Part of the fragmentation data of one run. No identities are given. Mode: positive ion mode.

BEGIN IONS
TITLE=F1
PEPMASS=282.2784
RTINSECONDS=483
282.278 100
264.266 16
280.266 15
100.081 14
95.088 10
114.093 10
110.093 10
134.073 10
98.099 9
127.979 7
147.121 7
111.102 6
205.118 6
190.084 6
END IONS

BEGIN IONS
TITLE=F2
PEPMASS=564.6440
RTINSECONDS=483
564.642 100
562.624 4
312.362 3
310.303 2
282.269 2
296.339 2
224.063 2
283.263 2
203.070 2
259.169 2
281.103 2
312.252 2
300.287 2
227.126 1
END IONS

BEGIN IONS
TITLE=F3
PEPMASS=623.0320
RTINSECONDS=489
540.006 100
623.032 92
477.988 38
558.016 35
393.970 24
455.987 22
475.993 22
415.970 16
413.976 14
331.953 14
541.010 13
351.958 9
289.943 7
457.982 7
END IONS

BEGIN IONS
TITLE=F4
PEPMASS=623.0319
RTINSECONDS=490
540.005 100
623.033 97
477.988 42
558.017 37
475.992 24
455.985 23
393.970 22
413.976 17
541.009 14
415.973 13
331.953 13
351.960 10
289.944 9
457.984 7
END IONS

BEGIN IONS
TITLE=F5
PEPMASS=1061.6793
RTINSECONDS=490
1061.679 100
973.589 35
903.574 26
741.473 25
731.455 25
813.474 24
207.101 20
589.323 20
587.356 19
902.553 18
569.342 18
319.156 17
543.292 17
333.214 16
END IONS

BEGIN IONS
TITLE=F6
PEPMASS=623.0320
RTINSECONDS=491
540.007 100
623.032 89
477.988 40
558.017 35
475.994 23
393.970 21
455.986 21
331.953 15
415.973 15
413.977 14
541.008 11
351.959 9
289.942 7
457.984 5
END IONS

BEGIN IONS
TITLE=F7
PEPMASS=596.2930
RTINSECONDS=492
596.291 100
593.679 22
592.674 7
497.280 6
594.664 6
594.690 6
117.074 4
345.283 3
498.288 3
355.073 2
117.037 2
313.290 2
285.264 2
131.088 2
END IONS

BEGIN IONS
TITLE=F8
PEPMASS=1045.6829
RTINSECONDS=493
1045.682 100
957.591 51
1043.666 31
531.333 27
773.480 23
958.591 23
589.337 23
739.470 22
587.358 21
757.451 21
333.197 20
885.581 20
755.476 20
699.453 20
END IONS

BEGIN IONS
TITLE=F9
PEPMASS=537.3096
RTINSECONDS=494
537.309 100
284.329 4
534.590 2
285.333 1
282.281 1
535.594 1
END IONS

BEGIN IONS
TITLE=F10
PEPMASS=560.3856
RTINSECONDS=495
403.201 100
459.263 56
347.142 54
404.207 42
515.329 20
291.077 15
460.268 13
348.138 13
516.335 8
197.039 7
405.210 4
END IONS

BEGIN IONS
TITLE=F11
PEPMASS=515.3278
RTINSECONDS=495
403.203 100
347.139 95
291.078 75
459.266 33
404.205 25
348.137 25
197.036 17
292.083 13
215.048 11
180.101 11
460.265 10
515.324 8
236.164 7
271.105 6
END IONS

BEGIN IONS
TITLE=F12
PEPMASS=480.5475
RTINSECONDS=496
480.548 100
256.296 6
184.892 2
285.339 2
95.049 2
426.699 2
478.531 2
146.053 2
167.151 2
214.059 2
100.116 2
284.334 2
356.227 2
228.265 2
END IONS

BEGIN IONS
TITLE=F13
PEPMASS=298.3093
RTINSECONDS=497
298.309 100
95.089 6
184.888 5
200.197 4
216.093 4
109.103 4
113.101 4
283.265 4
130.123 4
98.061 3
226.896 3
209.146 3
223.043 3
249.182 3
END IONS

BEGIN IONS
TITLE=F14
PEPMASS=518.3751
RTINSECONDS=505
361.192 100
417.253 33
305.129 32
362.194 20
418.257 9
473.317 9
249.068 6
306.133 5
END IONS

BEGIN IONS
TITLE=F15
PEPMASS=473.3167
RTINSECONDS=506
361.191 100
305.130 66
249.068 37
362.196 25
306.134 17
417.254 13
250.070 4
END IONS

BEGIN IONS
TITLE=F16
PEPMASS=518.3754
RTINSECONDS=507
361.193 100
417.255 45
305.133 27
362.195 24
249.065 8
473.315 8
306.136 7
361.148 7
299.057 5
107.037 5
209.126 5
474.312 5
171.124 4
418.253 4
END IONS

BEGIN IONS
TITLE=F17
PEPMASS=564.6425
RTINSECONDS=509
564.643 100
282.278 4
312.362 2
562.621 2
548.572 2
310.308 1
256.302 1
284.334 1
265.244 1
340.395 1
311.316 1
281.289 1
299.292 1
185.135 1
END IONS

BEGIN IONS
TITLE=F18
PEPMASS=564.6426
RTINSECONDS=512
564.643 100
310.312 3
562.628 2
284.331 2
282.274 2
296.328 1
286.344 1
312.372 1
340.413 1
281.296 1
177.102 1
184.887 1
264.275 1
309.328 1
END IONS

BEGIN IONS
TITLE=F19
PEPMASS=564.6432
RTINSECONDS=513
564.643 100
282.279 3
310.314 2
311.313 2
562.641 2
184.892 1
562.581 1
300.289 1
284.322 1
548.584 1
299.306 1
312.355 1
340.399 1
562.521 1
END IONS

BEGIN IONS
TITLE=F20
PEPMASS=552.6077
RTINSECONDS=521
552.606 100
550.618 80
296.334 64
297.323 12
534.591 9
296.253 8
282.280 8
550.450 7
357.381 7
267.271 6
298.347 6
550.526 6
324.361 5
284.335 5
END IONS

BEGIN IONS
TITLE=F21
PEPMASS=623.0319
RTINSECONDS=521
540.006 100
623.032 89
477.989 40
558.016 32
393.970 25
475.993 23
455.987 21
413.975 15
415.972 13
541.010 13
331.952 12
351.959 11
457.981 8
289.943 7
END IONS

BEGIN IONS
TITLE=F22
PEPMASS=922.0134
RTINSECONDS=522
922.013 100
415.176 11
527.301 9
416.177 8
528.301 7
471.237 6
472.238 4
149.064 4
529.310 3
581.243 2
417.181 2
219.175 2
620.302 2
528.239 2
END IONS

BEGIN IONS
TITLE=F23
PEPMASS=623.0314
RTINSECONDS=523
540.006 100
623.031 92
477.989 41
558.016 37
393.970 27
475.993 27
455.986 24
415.971 13
331.953 13
541.008 12
413.976 12
351.960 9
289.942 9
457.980 8
END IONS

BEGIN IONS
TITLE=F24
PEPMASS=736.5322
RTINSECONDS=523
736.533 100
184.075 5
733.477 4
597.489 4
574.479 3
426.235 3
733.528 3
658.488 3
209.146 2
221.119 2
223.142 2
719.553 2
241.051 2
109.102 2
END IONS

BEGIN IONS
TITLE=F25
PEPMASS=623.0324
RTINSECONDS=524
623.032 100
540.006 99
558.016 39
477.989 38
475.993 25
393.971 23
455.987 17
413.977 14
331.953 13
415.973 13
541.006 11
351.960 9
457.982 8
289.943 6
END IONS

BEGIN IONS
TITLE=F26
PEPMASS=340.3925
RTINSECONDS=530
340.393 100
338.338 4
184.078 1
END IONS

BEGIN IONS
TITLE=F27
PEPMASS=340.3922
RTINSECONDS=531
340.392 100
338.341 1
102.093 1
184.075 1
END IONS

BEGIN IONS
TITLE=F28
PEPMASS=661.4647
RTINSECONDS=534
661.463 100
489.353 31
206.190 22
405.222 22
195.099 13
467.370 10
490.361 10
406.227 7
495.257 7
234.228 5
383.243 5
439.205 4
501.483 4
500.484 4
END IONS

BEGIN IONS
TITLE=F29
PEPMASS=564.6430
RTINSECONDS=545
564.641 100
282.275 6
310.308 3
548.573 1
328.338 1
562.628 1
311.312 1
237.183 1
281.288 1
135.123 1
384.387 1
125.099 1
312.352 1
496.132 1
END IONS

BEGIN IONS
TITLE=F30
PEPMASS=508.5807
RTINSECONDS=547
508.579 100
356.388 16
256.301 5
357.382 2
338.380 2
339.385 2
506.565 2
340.381 1
284.329 1
257.310 1
254.249 1
149.135 1
197.059 1
173.098 1
END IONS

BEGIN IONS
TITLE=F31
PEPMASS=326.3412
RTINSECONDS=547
326.337 100
282.310 17
308.328 12
98.103 9
181.082 8
149.137 7
116.108 6
311.300 6
206.015 6
175.070 6
270.269 5
309.309 5
280.296 5
151.075 5
END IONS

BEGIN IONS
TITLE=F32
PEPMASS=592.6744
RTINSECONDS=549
592.673 100
590.660 5
284.332 3
338.373 2
310.304 2
354.339 1
326.378 1
340.373 1
151.086 1
355.068 1
189.165 1
209.155 1
135.106 1
147.112 1
END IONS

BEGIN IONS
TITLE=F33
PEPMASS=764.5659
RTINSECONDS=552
764.562 100
184.075 11
706.624 10
624.510 5
623.483 4
707.642 4
426.243 3
337.271 3
173.077 3
117.078 3
133.106 2
603.511 2
142.167 2
264.210 2
END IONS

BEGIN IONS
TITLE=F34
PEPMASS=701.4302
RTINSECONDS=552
701.431 100
184.071 12
529.336 7
371.104 5
162.911 5
341.390 5
221.227 5
185.073 5
426.791 4
219.200 4
465.345 4
493.488 4
207.103 4
569.341 4
END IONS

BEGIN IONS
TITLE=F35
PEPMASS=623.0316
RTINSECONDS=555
623.032 100
540.006 93
477.989 35
558.018 34
393.970 25
475.994 23
455.988 20
415.972 14
413.978 13
331.954 13
541.009 13
351.960 8
289.942 7
457.985 7
END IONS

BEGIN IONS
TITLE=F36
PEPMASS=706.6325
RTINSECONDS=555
706.634 100
551.334 12
495.260 10
184.070 9
537.282 8
607.391 7
663.466 6
605.373 6
184.041 6
481.215 5
608.392 5
105.074 5
135.124 5
549.304 4
END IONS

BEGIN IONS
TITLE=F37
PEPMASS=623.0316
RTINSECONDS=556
540.006 100
623.032 97
477.990 38
558.016 31
393.969 24
475.993 23
455.987 17
415.971 15
413.977 15
541.009 11
331.953 9
289.943 7
351.956 7
291.941 5
END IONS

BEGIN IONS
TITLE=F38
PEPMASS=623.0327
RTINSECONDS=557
623.033 100
540.005 89
477.988 39
558.017 33
393.969 26
475.994 22
455.987 20
413.974 14
415.971 13
541.009 11
331.956 11
351.960 7
457.983 6
289.944 6
END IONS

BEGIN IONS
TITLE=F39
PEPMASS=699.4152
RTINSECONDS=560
699.414 100
184.070 3
247.203 2
514.460 2
149.135 2
271.113 1
261.184 1
155.145 1
173.131 1
332.923 1
139.084 1
641.467 1
259.172 1
243.141 1
END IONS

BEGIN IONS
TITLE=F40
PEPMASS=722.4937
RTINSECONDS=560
621.366 100
565.303 88
677.426 69
491.236 57
547.300 45
566.317 36
603.360 34
622.362 33
415.205 31
495.258 30
678.435 27
551.327 25
659.418 25
679.441 24
END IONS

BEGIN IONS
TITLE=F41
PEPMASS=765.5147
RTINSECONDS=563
765.516 100
509.271 30
511.278 16
706.635 12
239.235 10
510.271 10
184.072 9
763.555 7
313.265 6
623.502 6
589.464 6
229.154 5
312.254 5
335.250 4
END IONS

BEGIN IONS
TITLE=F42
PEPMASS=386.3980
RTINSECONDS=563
282.314 100
284.331 93
300.326 71
285.334 27
368.394 17
338.379 17
301.335 15
386.402 12
369.388 10
112.079 9
324.352 8
384.397 8
283.327 8
125.062 8
END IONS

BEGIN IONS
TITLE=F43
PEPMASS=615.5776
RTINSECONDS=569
615.575 100
491.438 8
131.057 7
527.359 6
261.156 6
177.113 6
230.220 6
105.075 5
363.130 5
357.244 5
600.545 5
449.191 5
241.144 5
305.131 5
END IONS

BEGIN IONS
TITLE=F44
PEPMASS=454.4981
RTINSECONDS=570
300.323 100
452.524 48
301.327 18
282.318 8
338.380 6
123.115 6
302.327 6
107.083 5
126.054 4
343.829 4
END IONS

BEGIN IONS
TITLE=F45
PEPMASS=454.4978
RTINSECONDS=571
300.325 100
452.516 16
301.332 13
282.306 6
302.331 5
400.426 5
END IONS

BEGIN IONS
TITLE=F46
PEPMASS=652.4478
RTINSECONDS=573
495.264 100
551.329 54
439.200 41
496.268 39
607.394 27
552.333 25
440.199 11
608.390 9
383.133 8
497.276 7
225.116 6
300.289 5
496.212 5
609.411 4
END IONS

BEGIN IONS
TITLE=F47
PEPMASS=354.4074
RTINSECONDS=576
354.408 100
352.391 2
270.154 1
282.308 1
256.144 1
141.052 1
162.092 1
230.140 1
310.335 1
285.000 1
END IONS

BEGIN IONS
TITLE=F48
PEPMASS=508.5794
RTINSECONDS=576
508.578 100
356.387 40
357.391 6
254.248 5
338.376 5
256.259 4
282.282 3
256.294 3
506.554 3
284.331 2
340.392 2
END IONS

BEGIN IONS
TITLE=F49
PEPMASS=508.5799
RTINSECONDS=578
508.580 100
356.388 47
254.249 12
282.275 9
357.395 8
256.264 5
338.376 4
256.298 4
284.333 3
284.292 3
506.567 3
283.286 2
255.252 2
271.273 2
END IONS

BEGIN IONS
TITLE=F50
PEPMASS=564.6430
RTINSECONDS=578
564.641 100
282.276 6
310.312 4
562.635 3
328.352 2
284.339 2
312.361 2
340.387 1
329.365 1
221.077 1
338.381 1
499.392 1
375.293 1
562.533 1
END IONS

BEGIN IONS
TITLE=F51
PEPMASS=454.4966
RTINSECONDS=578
300.324 100
452.516 17
301.329 13
282.310 6
300.280 5
END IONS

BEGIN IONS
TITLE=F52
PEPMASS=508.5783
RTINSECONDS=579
508.579 100
356.387 48
254.248 10
256.265 7
357.390 7
282.280 6
338.381 4
284.330 4
226.215 3
310.304 2
506.563 2
256.301 2
283.274 2
END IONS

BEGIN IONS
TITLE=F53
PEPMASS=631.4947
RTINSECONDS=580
474.313 100
530.375 85
586.440 40
531.378 32
475.317 32
418.249 29
587.445 20
419.251 8
476.320 6
532.380 4
END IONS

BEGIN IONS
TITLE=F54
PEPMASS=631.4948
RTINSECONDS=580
474.312 100
530.375 50
586.438 32
475.315 27
418.248 26
531.377 22
587.441 12
476.319 5
419.255 5
362.187 4
END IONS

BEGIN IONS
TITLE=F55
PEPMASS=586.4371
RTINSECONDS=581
474.313 100
418.251 41
530.377 37
475.315 30
362.186 15
586.442 9
531.381 7
419.248 7
306.125 6
324.205 6
474.256 5
532.384 5
476.316 5
558.018 5
END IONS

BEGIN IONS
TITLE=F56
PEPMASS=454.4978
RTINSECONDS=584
300.324 100
452.519 28
301.332 17
282.315 9
301.251 5
187.038 5
284.330 4
END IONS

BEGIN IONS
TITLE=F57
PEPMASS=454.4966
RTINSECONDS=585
300.324 100
452.517 41
301.328 24
282.313 13
200.238 6
END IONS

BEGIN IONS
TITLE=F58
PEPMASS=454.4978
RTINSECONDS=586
300.325 100
452.518 27
301.331 19
282.317 8
284.329 4
END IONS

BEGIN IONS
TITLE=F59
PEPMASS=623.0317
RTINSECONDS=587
540.006 100
623.031 95
477.987 37
393.967 33
475.994 30
558.016 29
413.976 19
455.985 18
415.972 14
289.943 13
541.008 11
457.977 11
351.960 10
331.953 10
END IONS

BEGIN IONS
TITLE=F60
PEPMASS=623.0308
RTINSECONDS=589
540.005 100
623.031 75
558.016 36
477.988 35
393.970 27
415.971 21
475.994 21
455.986 18
331.954 13
413.977 12
351.959 10
541.011 10
289.943 8
620.710 7
END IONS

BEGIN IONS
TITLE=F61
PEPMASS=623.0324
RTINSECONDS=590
540.007 100
623.033 97
477.987 48
475.993 33
558.015 30
393.969 28
455.984 25
413.978 23
415.974 17
331.952 15
541.006 13
289.945 11
620.705 10
457.986 10
END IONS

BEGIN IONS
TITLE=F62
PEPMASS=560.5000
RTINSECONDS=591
560.497 100
206.192 21
234.223 7
557.432 6
216.007 5
191.098 5
273.249 5
545.092 4
107.088 4
394.414 4
177.117 4
284.334 4
523.414 4
END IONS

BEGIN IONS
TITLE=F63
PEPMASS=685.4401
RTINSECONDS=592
685.440 100
423.204 12
123.047 11
630.378 8
179.145 7
152.152 7
629.370 7
168.137 7
221.117 7
109.100 6
189.161 6
390.092 6
122.948 6
453.213 6
END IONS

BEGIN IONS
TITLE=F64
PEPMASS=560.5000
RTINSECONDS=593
560.500 100
206.189 16
134.025 7
194.189 7
517.444 7
296.288 6
204.064 6
234.220 6
314.134 5
490.249 5
124.046 5
363.150 5
393.019 5
435.187 5
END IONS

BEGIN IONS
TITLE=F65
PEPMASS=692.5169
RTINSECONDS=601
535.334 100
591.394 78
592.401 33
536.338 33
647.459 28
648.464 13
593.404 11
479.281 10
537.336 8
480.275 7
649.469 4
END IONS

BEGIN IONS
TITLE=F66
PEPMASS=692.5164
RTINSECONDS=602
535.332 100
591.395 58
647.461 36
536.335 35
592.395 22
648.469 11
481.252 10
537.338 10
479.272 8
593.382 8
385.222 7
676.594 4
END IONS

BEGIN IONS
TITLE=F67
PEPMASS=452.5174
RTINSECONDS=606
452.517 100
300.326 71
301.330 14
201.235 6
200.237 6
221.181 5
123.066 4
172.208 4
123.083 4
431.368 4
386.238 4
109.105 4
363.777 4
115.966 4
END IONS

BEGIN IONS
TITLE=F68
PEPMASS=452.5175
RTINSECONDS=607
452.516 100
300.324 99
284.326 15
340.397 9
301.331 9
450.461 9
226.896 7
184.207 7
201.258 6
205.011 6
139.073 6
317.210 6
327.807 6
264.963 5
END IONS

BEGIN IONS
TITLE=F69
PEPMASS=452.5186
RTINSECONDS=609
452.518 100
300.325 38
301.324 7
284.326 7
119.087 5
187.032 4
296.294 4
295.281 4
207.143 3
333.182 3
153.099 3
164.988 3
333.251 3
354.168 3
END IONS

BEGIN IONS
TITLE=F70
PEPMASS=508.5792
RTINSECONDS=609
508.580 100
356.386 37
357.384 8
338.378 5
284.327 4
506.566 3
339.382 2
256.294 2
END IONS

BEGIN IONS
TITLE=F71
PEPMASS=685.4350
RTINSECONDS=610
685.435 100
END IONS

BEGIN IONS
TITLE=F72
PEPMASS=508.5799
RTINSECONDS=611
508.580 100
356.387 54
357.393 8
256.298 6
338.382 5
284.331 3
356.343 3
339.377 2
END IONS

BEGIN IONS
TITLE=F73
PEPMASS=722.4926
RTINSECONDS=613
685.434 100
551.327 47
495.264 46
607.389 35
663.453 16
552.330 16
496.269 14
608.393 13
439.201 8
664.456 7
686.437 5
END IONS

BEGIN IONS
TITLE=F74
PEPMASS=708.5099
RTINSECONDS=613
551.326 100
495.264 92
607.389 79
663.452 48
552.330 32
608.392 31
496.267 26
664.455 22
439.201 15
609.396 8
553.333 7
497.269 5
665.461 5
440.205 4
END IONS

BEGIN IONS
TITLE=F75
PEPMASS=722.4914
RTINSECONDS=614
685.434 100
551.327 41
495.263 40
607.390 30
552.330 15
663.452 15
608.393 11
496.268 11
439.201 10
664.454 7
686.439 5
END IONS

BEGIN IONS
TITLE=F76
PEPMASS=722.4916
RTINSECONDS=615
685.435 100
495.265 20
551.327 19
607.389 14
496.271 7
552.332 6
663.453 6
608.392 5
439.203 4
END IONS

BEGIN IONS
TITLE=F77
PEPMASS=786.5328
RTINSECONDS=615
124.089 100
125.084 14
551.328 13
607.387 10
552.327 8
495.268 8
184.076 6
608.404 4
439.204 4
END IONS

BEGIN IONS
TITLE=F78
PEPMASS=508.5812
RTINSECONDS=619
508.580 100
356.387 34
357.390 4
256.296 3
338.383 2
END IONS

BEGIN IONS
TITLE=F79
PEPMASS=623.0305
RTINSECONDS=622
540.007 100
623.029 94
477.989 55
393.970 32
558.010 31
475.990 27
455.991 27
541.011 21
413.977 20
329.963 19
620.700 15
415.972 15
300.288 10
290.923 10
END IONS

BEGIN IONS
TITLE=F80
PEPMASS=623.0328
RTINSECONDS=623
540.006 100
623.030 81
477.988 51
558.020 30
475.991 29
282.278 22
413.977 21
455.984 19
393.973 19
541.017 18
620.712 17
331.951 11
415.967 9
289.938 9
END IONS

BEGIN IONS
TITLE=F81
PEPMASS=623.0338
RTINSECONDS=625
540.007 100
623.036 67
477.986 59
558.015 38
475.997 27
455.984 21
620.705 19
393.969 18
289.942 17
413.971 15
415.971 13
457.979 13
282.282 12
331.954 11
END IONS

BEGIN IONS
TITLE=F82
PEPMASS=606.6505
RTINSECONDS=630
606.655 100
567.015 8
376.061 6
310.314 6
205.188 5
291.121 5
176.054 5
204.912 5
309.319 5
202.179 5
299.314 5
604.638 5
215.017 5
282.308 5
END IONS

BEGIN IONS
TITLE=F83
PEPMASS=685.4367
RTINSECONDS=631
685.436 100
615.502 26
616.496 15
617.517 4
98.030 3
175.038 3
195.199 2
275.121 2
368.362 2
309.184 2
533.195 2
184.979 2
197.067 2
185.115 2
END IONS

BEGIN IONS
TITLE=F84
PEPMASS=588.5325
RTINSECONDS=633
588.533 100
270.315 7
251.138 7
351.951 7
133.098 6
204.985 6
189.054 6
455.992 6
END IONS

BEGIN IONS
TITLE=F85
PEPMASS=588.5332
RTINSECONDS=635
588.527 100
312.975 11
467.814 8
181.117 8
282.306 7
519.015 7
340.397 7
153.981 6
267.121 6
211.094 6
196.035 6
175.012 6
508.586 6
586.564 6
END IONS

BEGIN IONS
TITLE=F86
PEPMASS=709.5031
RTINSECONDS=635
641.513 100
642.518 55
551.331 52
495.270 50
607.386 41
608.405 21
552.332 18
663.453 17
496.270 15
643.517 12
439.204 11
664.463 10
609.396 8
339.304 5
END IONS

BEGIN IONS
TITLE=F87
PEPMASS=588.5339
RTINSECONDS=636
588.539 100
176.071 24
340.389 22
270.318 16
320.320 15
204.920 14
167.056 14
124.051 14
325.133 14
521.967 13
224.969 13
244.096 13
END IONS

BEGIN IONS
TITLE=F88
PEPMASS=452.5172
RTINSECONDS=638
452.517 100
284.329 6
450.506 5
296.297 5
434.471 5
111.120 4
300.322 4
282.265 4
95.088 4
345.195 4
200.246 4
324.131 4
282.315 4
422.464 3
END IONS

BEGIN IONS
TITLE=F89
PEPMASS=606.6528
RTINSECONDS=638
606.654 100
604.662 13
296.330 13
323.332 11
294.324 9
284.315 8
231.085 8
106.966 8
289.142 7
590.702 7
356.388 7
312.363 6
270.322 6
232.186 6
END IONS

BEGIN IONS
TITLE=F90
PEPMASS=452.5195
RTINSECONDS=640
452.516 100
300.327 14
282.314 7
226.896 5
113.063 5
193.168 5
284.329 4
200.238 4
184.891 4
283.328 4
450.321 4
187.037 4
228.264 4
209.115 4
END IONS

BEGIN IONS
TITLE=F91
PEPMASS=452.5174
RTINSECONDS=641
452.517 100
300.326 10
282.318 8
301.330 4
328.349 4
366.406 3
167.048 3
310.352 3
391.235 3
214.972 3
298.318 3
358.305 3
311.181 3
187.037 3
END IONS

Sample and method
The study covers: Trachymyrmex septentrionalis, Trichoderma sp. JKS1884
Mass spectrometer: maXis
Treatment: Trichoderma sp. JKS1884
Time: day 0
Extract: dichloromethane:methanol 2:1
Material: ants
Data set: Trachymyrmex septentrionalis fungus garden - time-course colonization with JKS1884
